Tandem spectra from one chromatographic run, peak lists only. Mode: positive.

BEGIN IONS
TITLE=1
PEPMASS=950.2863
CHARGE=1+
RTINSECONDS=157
123.0449 5
159.1526 7
175.0750 5
177.0110 5
193.0865 9
210.1125 8
280.1480 7
330.1344 8
336.1223 13
337.1075 11
350.8156 6
354.1331 14
355.1165 6
372.1440 100
516.5018 5
547.5748 5
950.2759 7
END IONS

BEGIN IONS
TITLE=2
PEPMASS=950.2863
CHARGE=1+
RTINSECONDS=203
82.9308 6
84.0817 9
104.9965 6
123.0441 10
125.1380 6
139.0390 7
163.0387 8
175.0756 17
204.1028 11
210.1121 18
222.1125 9
226.7768 7
247.0608 8
287.0524 7
289.0683 8
309.1128 12
312.1204 7
330.1326 26
334.6808 8
336.1232 15
337.1077 23
354.1343 28
357.0858 6
372.1442 100
374.1588 18
409.0918 9
490.1482 11
547.7709 8
660.2078 9
670.5194 8
746.4574 10
865.3264 8
950.2897 18
END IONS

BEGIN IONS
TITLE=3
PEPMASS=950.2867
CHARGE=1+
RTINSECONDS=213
123.0447 8
139.0394 5
163.0391 6
175.0761 10
193.0861 9
210.1126 15
222.1128 10
257.9186 5
287.0555 5
309.1124 15
330.1335 9
334.6547 5
336.1237 19
337.1064 18
354.1342 27
355.1184 8
372.1445 100
374.1584 5
409.0954 5
472.1364 6
490.1488 8
650.2024 4
660.2090 9
746.4813 6
780.2205 9
950.2840 23
END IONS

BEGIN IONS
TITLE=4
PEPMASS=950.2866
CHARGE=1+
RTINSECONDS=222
84.0819 5
123.0444 4
139.0393 6
163.0389 14
175.0746 8
193.0863 11
199.0755 5
204.1031 6
210.1130 15
222.1123 8
224.0995 5
301.0713 5
309.1120 19
310.1097 5
312.1231 8
319.0967 6
330.1345 9
336.1231 19
337.1080 19
354.1323 23
355.1182 9
372.1442 100
374.1604 8
490.1476 8
492.1648 7
527.6707 5
660.2059 7
662.2224 12
950.2839 27
END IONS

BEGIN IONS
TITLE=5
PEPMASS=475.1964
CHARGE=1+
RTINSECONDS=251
69.0342 13
71.0499 15
85.0290 54
129.0550 7
137.0599 54
151.0755 31
161.0601 12
163.0755 45
189.0913 26
207.1017 8
267.1376 12
283.0966 8
285.1123 18
295.0964 16
295.1329 9
297.1118 29
307.0964 14
309.1123 7
311.1282 18
313.1431 18
321.1118 9
323.1273 15
325.1422 12
327.1235 25
329.1389 34
335.1273 23
341.1389 13
351.1240 8
353.1387 40
371.1490 8
377.1388 12
395.1489 29
421.1638 26
439.1745 10
457.1839 11
475.1936 100
END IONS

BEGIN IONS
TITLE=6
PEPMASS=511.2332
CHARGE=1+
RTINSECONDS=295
56.9677 5
122.9806 5
137.0598 98
151.0764 8
251.1089 6
253.0844 12
267.1022 7
279.1013 31
285.1122 100
285.1842 8
299.1276 19
311.1273 42
313.1795 10
331.1909 13
384.6703 5
477.8032 6
END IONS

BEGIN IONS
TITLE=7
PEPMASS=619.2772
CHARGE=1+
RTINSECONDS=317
64.0699 8
84.0831 7
194.0548 7
243.9160 7
245.9775 8
261.0872 31
334.6606 26
334.7155 11
430.1433 7
434.1727 27
452.1813 100
482.1928 72
589.2658 22
619.2711 53
END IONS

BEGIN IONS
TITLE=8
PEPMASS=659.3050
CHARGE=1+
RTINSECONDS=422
209.0139 6
249.9213 6
383.2723 6
391.8267 6
406.4849 6
470.2102 6
497.2533 11
585.2297 17
659.3040 100
END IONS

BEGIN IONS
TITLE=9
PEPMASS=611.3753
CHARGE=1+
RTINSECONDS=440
102.0241 3
252.9616 2
260.9177 3
334.8264 6
334.8658 6
347.1804 18
356.0695 4
433.2556 17
465.2809 9
493.2744 33
579.3459 6
611.3728 100
END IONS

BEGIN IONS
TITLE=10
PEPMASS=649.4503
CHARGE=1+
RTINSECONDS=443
177.0885 88
193.1197 32
207.0990 46
223.1302 100
253.1407 61
269.1717 7
283.1520 4
299.1837 10
END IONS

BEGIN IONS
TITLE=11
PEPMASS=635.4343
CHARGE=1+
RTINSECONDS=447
131.1068 6
163.0729 21
177.0884 100
179.1042 34
193.1198 32
207.0992 40
209.1137 11
223.1079 4
223.1302 88
239.1253 21
253.1407 37
255.1562 7
269.1720 5
285.1666 5
325.1985 4
END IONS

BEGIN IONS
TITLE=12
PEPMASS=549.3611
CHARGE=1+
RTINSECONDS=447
131.1071 6
135.0803 10
163.0727 34
177.0884 100
179.1040 9
193.1200 10
207.0991 95
209.1152 9
223.1303 43
239.1250 23
253.1407 82
269.1360 13
283.1521 13
315.1774 14
369.2250 5
END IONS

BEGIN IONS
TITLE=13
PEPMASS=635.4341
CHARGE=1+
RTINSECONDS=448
59.0500 4
131.1069 7
163.0726 21
177.0884 100
179.1041 29
193.1199 34
207.0991 43
209.1151 6
223.1303 84
239.1247 22
251.1254 4
253.1408 37
255.1561 6
END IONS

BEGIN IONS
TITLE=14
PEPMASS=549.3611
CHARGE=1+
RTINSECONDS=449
131.1069 5
163.0727 33
177.0884 93
179.1042 9
193.1192 9
207.0990 100
209.1144 9
223.1303 47
239.1252 23
253.1407 81
269.1357 17
283.1513 14
315.1771 13
369.2240 5
END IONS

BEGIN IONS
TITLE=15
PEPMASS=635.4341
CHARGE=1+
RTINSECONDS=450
59.0500 4
131.1068 6
163.0726 21
177.0884 100
179.1039 33
193.1197 35
207.0989 45
209.1146 11
223.1302 93
239.1252 18
251.1246 5
253.1407 38
255.1568 6
285.1678 5
325.1979 4
369.2261 4
END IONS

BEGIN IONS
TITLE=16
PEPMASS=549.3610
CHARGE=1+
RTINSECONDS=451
131.1070 5
163.0728 34
177.0884 100
179.1039 11
193.1196 11
207.0990 95
209.1145 10
223.1302 45
239.1251 23
253.1407 77
269.1357 16
283.1514 9
315.1774 12
369.2246 6
END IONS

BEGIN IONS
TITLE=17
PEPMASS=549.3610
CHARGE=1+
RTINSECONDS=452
131.1065 6
163.0727 36
177.0884 100
179.1039 12
193.1198 10
207.0990 99
209.1144 11
223.1302 51
239.1249 26
251.1249 5
253.1408 71
269.1358 19
283.1514 10
315.1775 11
369.2223 6
484.9190 4
END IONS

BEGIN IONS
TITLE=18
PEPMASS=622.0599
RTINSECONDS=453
448.2240 7
452.2240 9
460.2245 5
475.2136 27
477.2311 10
492.2502 9
502.2362 9
503.2466 16
512.9493 39
521.2175 10
535.2751 43
536.2418 22
562.2569 41
563.2656 100
590.2531 6
END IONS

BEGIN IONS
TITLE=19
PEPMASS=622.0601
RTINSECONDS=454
448.2273 6
452.2195 7
475.2126 25
477.2292 10
492.2522 7
502.2365 11
503.2450 18
512.9493 30
521.2174 9
535.2729 45
536.2429 24
561.2496 4
562.2576 47
563.1758 5
563.2651 100
590.2524 7
607.2578 5
END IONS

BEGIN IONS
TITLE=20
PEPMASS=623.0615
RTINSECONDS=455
545.2551 81
573.2501 18
605.2761 100
END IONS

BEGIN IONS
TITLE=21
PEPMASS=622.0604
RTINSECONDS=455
448.2275 6
452.2200 7
475.2133 25
477.2293 11
492.2533 7
502.2368 7
503.2458 17
512.9504 34
521.2184 6
535.2740 49
536.2419 22
562.2569 48
563.2658 100
572.2419 5
590.2491 5
END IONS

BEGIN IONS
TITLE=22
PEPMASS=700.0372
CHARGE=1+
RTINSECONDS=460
560.9163 7
572.9132 7
590.9266 100
604.9430 24
618.9583 28
636.9695 11
END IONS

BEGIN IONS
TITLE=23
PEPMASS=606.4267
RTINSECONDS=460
177.0883 100
178.0923 32
193.1198 22
194.1235 8
207.0990 62
208.1023 22
223.1302 72
224.1332 35
253.1406 55
254.1436 34
269.1714 6
270.1767 5
283.1510 8
284.1539 4
295.1879 14
296.1908 13
299.1829 8
300.1854 6
325.1984 8
326.2016 9
371.2408 15
372.2433 23
591.9271 18
592.9246 12
END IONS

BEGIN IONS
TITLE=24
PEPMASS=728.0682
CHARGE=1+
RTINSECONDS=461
119.0857 5
221.1817 4
281.7719 5
306.2867 5
432.6816 6
572.9186 6
590.9273 100
604.9421 34
618.9598 26
636.9670 20
END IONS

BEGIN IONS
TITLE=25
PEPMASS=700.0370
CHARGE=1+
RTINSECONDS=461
135.0806 5
560.9171 6
572.9171 6
590.9265 100
604.9417 22
618.9571 24
636.9685 11
END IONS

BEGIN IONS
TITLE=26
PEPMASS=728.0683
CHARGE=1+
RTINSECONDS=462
184.0733 6
476.8219 5
555.8445 5
558.9082 5
590.9269 100
604.9443 25
618.9567 23
636.9722 14
END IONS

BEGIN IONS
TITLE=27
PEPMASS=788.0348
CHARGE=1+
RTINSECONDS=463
63.0254 6
96.0508 6
184.0738 83
185.0764 17
200.1845 7
233.1697 8
320.7842 7
448.6667 8
604.8549 10
618.8632 6
632.8846 22
650.8940 25
678.9255 100
747.8395 8
END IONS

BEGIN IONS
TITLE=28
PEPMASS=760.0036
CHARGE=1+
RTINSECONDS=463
184.0735 53
185.0768 7
602.8713 8
604.8514 8
620.8835 6
632.8826 31
650.8936 27
664.9088 15
678.9244 100
END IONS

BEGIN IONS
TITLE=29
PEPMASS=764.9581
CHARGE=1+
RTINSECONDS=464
72.9685 5
135.1195 6
184.0737 14
252.7399 7
403.9989 7
655.8962 9
683.9193 30
732.9327 10
761.8611 8
764.9570 100
END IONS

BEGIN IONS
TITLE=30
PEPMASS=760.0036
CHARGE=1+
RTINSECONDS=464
184.0735 100
185.0769 12
602.8725 8
604.8497 11
620.8810 6
622.8627 5
632.8823 38
650.8928 33
664.9090 25
678.9244 86
END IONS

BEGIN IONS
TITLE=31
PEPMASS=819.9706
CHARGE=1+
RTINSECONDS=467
184.0737 5
397.2790 4
692.8491 28
710.8607 75
724.8728 6
728.8691 20
738.8929 54
742.8861 6
756.9028 100
770.9216 10
774.9117 16
END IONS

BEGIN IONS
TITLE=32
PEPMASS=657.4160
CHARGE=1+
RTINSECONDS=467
509.3062 90
595.3793 100
657.4120 44
END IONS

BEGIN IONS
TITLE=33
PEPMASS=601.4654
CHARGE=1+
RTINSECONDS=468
177.0884 100
193.1198 35
207.0993 8
223.1302 7
295.1878 25
337.2348 33
367.2461 6
455.3340 28
END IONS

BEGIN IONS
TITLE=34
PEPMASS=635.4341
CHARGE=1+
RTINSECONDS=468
131.1067 6
163.0727 7
177.0884 100
179.1043 9
193.1200 23
207.0991 46
223.1302 73
239.1253 10
253.1408 48
269.1721 5
283.1512 5
295.1885 15
299.1822 6
325.1991 10
369.2244 4
371.2411 8
END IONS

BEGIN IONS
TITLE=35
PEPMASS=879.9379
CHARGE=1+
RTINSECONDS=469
184.0721 4
522.6349 4
528.2829 5
752.8259 6
770.8301 16
788.8384 31
798.8570 100
816.8730 24
830.8821 14
844.9004 6
END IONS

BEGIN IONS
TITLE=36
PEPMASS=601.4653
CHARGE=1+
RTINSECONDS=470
177.0884 100
193.1198 34
207.0992 7
223.1306 8
295.1879 25
337.2346 34
367.2448 6
455.3343 33
497.3801 4
END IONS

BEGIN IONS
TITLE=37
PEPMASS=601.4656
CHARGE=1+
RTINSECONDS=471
177.0884 100
193.1198 35
207.0990 7
223.1302 7
295.1879 25
337.2347 33
367.2452 7
455.3341 33
END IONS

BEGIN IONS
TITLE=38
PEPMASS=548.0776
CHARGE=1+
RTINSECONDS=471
332.9584 5
346.9738 40
364.9846 21
406.9475 5
422.9696 8
424.9510 53
438.9667 31
440.9831 6
442.9584 10
452.9827 40
456.9770 15
470.9930 70
485.0088 100
499.0244 74
503.0182 14
517.0356 28
END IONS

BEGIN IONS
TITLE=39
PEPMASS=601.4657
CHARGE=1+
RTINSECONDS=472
177.0884 100
193.1198 36
207.0991 9
223.1302 8
295.1879 26
337.2348 31
367.2451 7
455.3341 30
497.3821 4
END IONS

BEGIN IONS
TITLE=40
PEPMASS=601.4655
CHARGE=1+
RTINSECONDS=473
177.0884 100
193.1198 36
207.0992 9
223.1303 8
295.1880 27
337.2347 35
367.2451 7
455.3343 33
497.3812 5
END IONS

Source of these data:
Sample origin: Pinus banksiana
Acquired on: Orbitrap Fusion
Material: flower
Setting: botanical garden, adult live plants
Project: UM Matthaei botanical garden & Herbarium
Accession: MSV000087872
